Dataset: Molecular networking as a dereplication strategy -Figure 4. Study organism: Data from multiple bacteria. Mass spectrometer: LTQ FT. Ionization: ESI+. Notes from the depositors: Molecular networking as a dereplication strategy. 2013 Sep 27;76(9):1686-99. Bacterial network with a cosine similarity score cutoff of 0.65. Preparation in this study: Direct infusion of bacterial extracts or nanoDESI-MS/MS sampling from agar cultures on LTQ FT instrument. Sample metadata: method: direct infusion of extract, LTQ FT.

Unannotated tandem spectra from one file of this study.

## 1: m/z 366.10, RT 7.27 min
m/z,Intensität
202.91,738
203.93,247
275.01,91
276.05,65
305.02,298
306.08,268
335.09,65
347.02,799
348.02,1000
356.45,74

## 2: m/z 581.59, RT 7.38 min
m/z,Intensität
296.06,33
324.19,48
425.04,260
426.10,101
451.13,90
452.10,239
453.12,487
545.08,51
562.23,457
563.23,1000

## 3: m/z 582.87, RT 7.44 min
m/z,Intensität
324.15,23
325.18,34
425.22,50
426.13,116
453.14,105
454.10,293
467.18,23
546.24,52
564.24,1000
565.28,125

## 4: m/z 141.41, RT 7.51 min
m/z,Intensität
73.94,248
74.83,1000
81.82,14
95.95,61
96.92,260
112.94,57
114.90,38
122.94,127
130.87,64
131.91,19

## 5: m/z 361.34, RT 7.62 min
m/z,Intensität
147.00,98
246.05,170
271.02,107
279.70,157
315.16,113
330.66,111
343.06,1000
344.13,279
351.66,483
352.22,128

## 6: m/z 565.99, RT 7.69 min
m/z,Intensität
280.07,227
281.10,25
308.09,281
309.11,25
409.13,96
437.18,188
478.27,49
529.27,20
547.29,1000
548.26,184

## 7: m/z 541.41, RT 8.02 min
m/z,Intensität
240.07,406
266.08,273
281.07,177
282.11,147
283.13,87
284.19,110
345.14,93
505.30,103
522.26,1000
523.22,576

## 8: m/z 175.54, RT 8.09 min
m/z,Intensität
59.89,191
84.68,802
115.99,129
128.82,430
129.87,563
146.78,1000
147.97,139
156.90,896
157.93,660
164.75,139

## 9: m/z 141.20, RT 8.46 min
m/z,Intensität
73.86,245
74.82,1000
94.90,11
95.95,58
96.84,225
112.93,38
114.86,33
122.95,111
130.92,36

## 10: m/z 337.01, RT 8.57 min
m/z,Intensität
277.03,190
285.88,146
291.11,739
299.67,1000
300.22,496
306.07,119
318.05,210
319.06,620
321.15,158
327.13,177

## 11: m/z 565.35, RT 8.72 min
m/z,Intensität
280.08,261
306.11,63
307.09,74
308.09,270
409.17,98
436.20,104
437.20,174
478.26,58
546.30,477
547.28,1000

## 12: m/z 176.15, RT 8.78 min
m/z,Intensität
59.86,70
84.83,125
129.87,909
130.99,81
131.93,161
147.99,453
152.96,57
157.90,1000
159.00,365
166.99,57

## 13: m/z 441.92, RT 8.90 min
m/z,Intensität
351.07,248
351.78,222
356.20,177
360.17,878
360.83,244
397.14,256
411.21,209
423.11,1000
424.13,916
432.50,515

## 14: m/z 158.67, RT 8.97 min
m/z,Intensität
69.82,98
73.84,249
111.87,1000
112.91,92
113.86,555
114.87,160
130.85,141
131.82,86
140.85,305
148.79,118

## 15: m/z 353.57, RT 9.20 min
m/z,Intensität
253.11,67
262.96,106
271.97,445
272.60,43
321.23,92
323.12,62
335.10,86
336.18,54
338.13,1000
344.03,171

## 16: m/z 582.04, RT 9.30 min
m/z,Intensität
298.19,30
324.12,58
425.11,174
426.13,28
427.22,41
453.11,459
454.08,83
545.06,63
563.23,1000
564.23,250

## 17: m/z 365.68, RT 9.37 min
m/z,Intensität
184.89,39
202.91,500
204.04,31
244.96,23
274.98,63
305.01,307
306.03,27
335.01,35
347.05,1000
348.01,111

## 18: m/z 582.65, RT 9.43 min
m/z,Intensität
296.10,30
298.06,40
324.12,69
425.20,153
427.09,32
452.16,17
453.13,350
454.22,34
563.23,1000
564.23,146

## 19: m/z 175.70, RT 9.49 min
m/z,Intensität
59.75,263
84.70,845
115.97,149
128.83,444
129.87,577
146.77,1000
147.92,195
156.91,877
157.90,837
164.70,134

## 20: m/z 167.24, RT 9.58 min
m/z,Intensität
97.92,95
120.00,97
120.87,1000
123.00,91
130.87,120
139.02,501
146.91,71
148.99,392
149.96,185
157.96,52

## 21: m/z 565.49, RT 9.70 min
m/z,Intensität
280.08,250
306.11,58
307.11,67
308.11,262
409.14,105
436.22,93
437.20,178
478.28,50
546.30,472
547.27,1000

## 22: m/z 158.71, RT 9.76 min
m/z,Intensität
69.80,104
73.86,194
111.87,1000
112.87,95
113.84,471
114.86,155
129.86,72
130.87,117
140.86,248
148.80,86

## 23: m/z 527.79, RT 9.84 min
m/z,Intensität
347.05,1000
348.02,113
365.07,833
366.04,101
467.09,639
468.09,105
509.12,657
510.10,146
515.21,63
517.73,64

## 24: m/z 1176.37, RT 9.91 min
m/z,Intensität
671.25,159
689.18,247
833.20,275
851.22,502
995.23,389
1013.24,761
1014.35,272
1055.24,273
1115.27,1000
1116.26,376

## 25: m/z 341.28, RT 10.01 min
m/z,Intensität
255.14,99
270.10,147
297.07,113
298.06,280
309.10,1000
311.29,151
323.12,636
324.11,255
325.14,131
326.13,554

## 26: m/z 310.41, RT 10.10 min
m/z,Intensität
133.96,88
148.95,232
149.94,213
252.01,225
253.02,1000
254.01,562
267.02,157
292.04,110
293.07,102
295.10,725

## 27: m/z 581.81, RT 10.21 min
m/z,Intensität
298.17,41
324.06,57
425.07,191
427.04,41
452.20,24
453.11,428
454.07,23
545.22,46
563.24,1000
564.24,151

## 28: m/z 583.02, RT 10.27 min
m/z,Intensität
425.23,66
426.12,97
453.15,116
454.09,227
467.25,46
537.07,75
538.18,46
546.26,44
564.21,1000
565.27,194

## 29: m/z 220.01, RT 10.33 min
m/z,Intensität
175.96,241
177.03,386
192.04,235
193.00,148
201.99,1000
210.59,65
211.09,34

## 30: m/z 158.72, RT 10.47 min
m/z,Intensität
69.90,107
73.86,221
111.88,1000
112.88,104
113.86,527
114.85,182
129.85,90
130.84,141
140.87,289
148.79,107

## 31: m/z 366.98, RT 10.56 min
m/z,Intensität
202.92,265
203.93,239
276.06,61
277.03,110
285.61,70
306.02,273
337.16,78
347.98,1000
349.04,205
358.15,126

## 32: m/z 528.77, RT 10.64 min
m/z,Intensität
347.02,484
348.00,907
365.02,430
366.04,776
367.08,128
467.13,116
468.11,815
469.11,131
510.10,1000
511.13,176

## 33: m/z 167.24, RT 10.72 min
m/z,Intensität
97.92,110
112.95,74
120.99,1000
122.91,29
130.81,102
139.01,709
148.95,222
149.95,224
157.96,74
158.50,66

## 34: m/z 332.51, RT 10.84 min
m/z,Intensität
204.05,198
217.85,84
231.09,48
242.05,73
290.10,59
295.95,56
314.01,1000
315.08,448
322.63,95
323.22,109

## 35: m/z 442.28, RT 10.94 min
m/z,Intensität
325.14,1000
358.96,268
360.14,238
360.93,298
406.73,262
423.19,347
424.17,768
425.20,420
432.33,207
433.82,207

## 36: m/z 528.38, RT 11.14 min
m/z,Intensität
347.05,1000
348.01,160
365.03,840
366.03,140
437.08,39
467.11,661
468.12,146
509.09,666
510.10,200
518.28,47

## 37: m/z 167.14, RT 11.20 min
m/z,Intensität
98.00,59
109.00,49
120.07,132
120.89,1000
123.05,106
128.87,31
139.01,455
148.94,188
149.98,158
157.64,121

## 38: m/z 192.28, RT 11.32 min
m/z,Intensität
146.02,148
146.92,56
148.00,158
148.95,32
150.04,31
162.04,45
164.01,281
173.98,1000
175.05,124
182.97,141

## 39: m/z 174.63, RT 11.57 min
m/z,Intensität
84.71,134
94.85,201
128.83,67
137.93,148
138.86,261
146.80,161
155.91,1000
156.88,396
157.95,24
164.80,37

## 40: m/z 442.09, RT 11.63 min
m/z,Intensität
360.31,497
370.08,222
382.07,187
398.24,219
411.19,321
423.12,750
424.15,1000
425.15,275
432.43,541
433.22,198

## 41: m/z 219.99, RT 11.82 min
m/z,Intensität
75.86,39
173.95,45
176.01,205
177.05,405
192.00,302
193.00,23
202.05,1000
203.09,70
210.54,80
211.09,84

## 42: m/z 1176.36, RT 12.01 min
m/z,Intensität
689.18,229
833.20,272
851.24,526
995.21,380
1013.27,779
1014.38,243
1055.24,254
1115.23,1000
1116.36,291
1157.27,169

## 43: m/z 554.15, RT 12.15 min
m/z,Intensität
296.10,98
425.11,268
426.13,28
535.17,1000
536.15,211

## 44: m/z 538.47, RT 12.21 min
m/z,Intensität
262.07,37
280.11,469
281.12,62
409.16,54
450.25,40
451.28,12
475.32,12
501.32,13
519.28,1000
520.19,273

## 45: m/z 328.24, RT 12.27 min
m/z,Intensität
282.36,205
284.01,172
291.28,336
292.13,161
310.16,956
311.12,225
312.23,180
313.07,1000
314.02,166
318.98,272

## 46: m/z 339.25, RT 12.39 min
m/z,Intensität
212.10,56
226.16,68
268.19,71
282.15,76
303.19,427
304.32,120
321.19,1000
322.18,318
323.12,746
324.13,259

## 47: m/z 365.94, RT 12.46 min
m/z,Intensität
184.93,36
202.92,521
203.90,39
244.97,24
275.00,63
305.00,299
306.02,38
335.06,36
347.01,1000
348.02,159

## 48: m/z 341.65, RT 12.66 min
m/z,Intensität
161.97,125
270.06,274
296.15,123
297.09,139
298.09,461
309.13,1000
311.15,149
323.09,423
324.07,378
326.08,451

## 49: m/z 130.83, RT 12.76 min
m/z,Intensität
56.87,103
73.93,1000
83.95,41
84.94,218
85.96,39
114.00,551
118.88,180
121.95,46
127.86,32

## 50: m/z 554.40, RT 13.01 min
m/z,Intensität
296.01,75
425.11,238
426.10,50
535.17,1000
536.17,298

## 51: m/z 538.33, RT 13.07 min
m/z,Intensität
262.03,39
280.08,532
281.07,70
409.17,61
450.25,45
451.25,14
475.30,13
501.24,16
519.27,1000
520.25,287

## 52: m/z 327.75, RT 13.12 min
m/z,Intensität
282.06,104
282.94,77
290.66,153
291.30,66
291.97,103
309.01,95
310.12,138
311.16,140
312.13,1000
313.05,67

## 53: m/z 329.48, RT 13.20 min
m/z,Intensität
166.84,833
184.99,210
283.44,204
292.37,352
301.04,206
311.14,1000
312.02,732
314.03,449
315.02,236
319.86,342

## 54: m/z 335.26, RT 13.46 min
m/z,Intensität
245.18,105
275.00,109
289.17,125
290.10,188
290.75,279
307.08,132
317.10,1000
319.59,76
320.11,731
325.79,333

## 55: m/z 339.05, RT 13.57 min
m/z,Intensität
252.08,47
282.07,51
303.19,215
306.16,105
310.21,54
320.14,101
321.18,481
322.28,79
323.13,1000
324.12,84

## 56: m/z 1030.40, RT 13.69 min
m/z,Intensität
687.18,55
705.23,190
849.25,154
850.33,46
867.19,515
868.25,125
909.29,66
969.18,1000
970.29,326
1011.33,144

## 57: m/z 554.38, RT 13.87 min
m/z,Intensität
296.02,101
296.93,10
425.12,211
426.18,39
510.02,11
534.56,12
535.18,1000
536.20,270

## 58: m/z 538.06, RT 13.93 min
m/z,Intensität
262.01,41
280.05,520
281.06,72
409.14,63
410.17,11
450.25,50
475.30,15
501.31,17
519.29,1000
520.25,272

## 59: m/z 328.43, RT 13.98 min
m/z,Intensität
282.34,182
283.12,143
291.04,179
291.82,545
300.08,184
310.09,1000
311.14,151
312.98,775
318.66,150
319.30,152

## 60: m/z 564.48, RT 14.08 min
m/z,Intensität
280.09,207
281.09,20
306.12,277
307.08,30
409.14,114
435.18,255
436.19,25
476.27,45
545.26,1000
546.27,203

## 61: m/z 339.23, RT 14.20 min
m/z,Intensität
226.11,69
240.15,53
254.20,57
282.19,68
303.19,400
304.21,232
321.15,1000
322.23,535
323.13,443
324.20,182

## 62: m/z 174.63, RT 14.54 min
m/z,Intensität
84.71,174
94.85,190
128.82,86
137.90,136
138.86,211
146.78,221
155.89,1000
156.87,353
157.95,17
164.73,48

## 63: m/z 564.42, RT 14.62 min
m/z,Intensität
280.06,213
281.08,28
306.08,285
307.08,52
409.12,117
435.16,277
436.17,64
476.28,44
545.27,1000
546.27,315

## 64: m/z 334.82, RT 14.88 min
m/z,Intensität
261.15,137
261.91,271
290.07,1000
298.08,146
298.92,196
316.05,903
317.13,505
319.07,148
320.11,192
325.12,193

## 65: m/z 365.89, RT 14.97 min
m/z,Intensität
184.92,40
202.94,508
203.93,33
244.94,23
274.99,62
305.00,311
306.04,40
335.04,35
346.99,1000
348.00,155
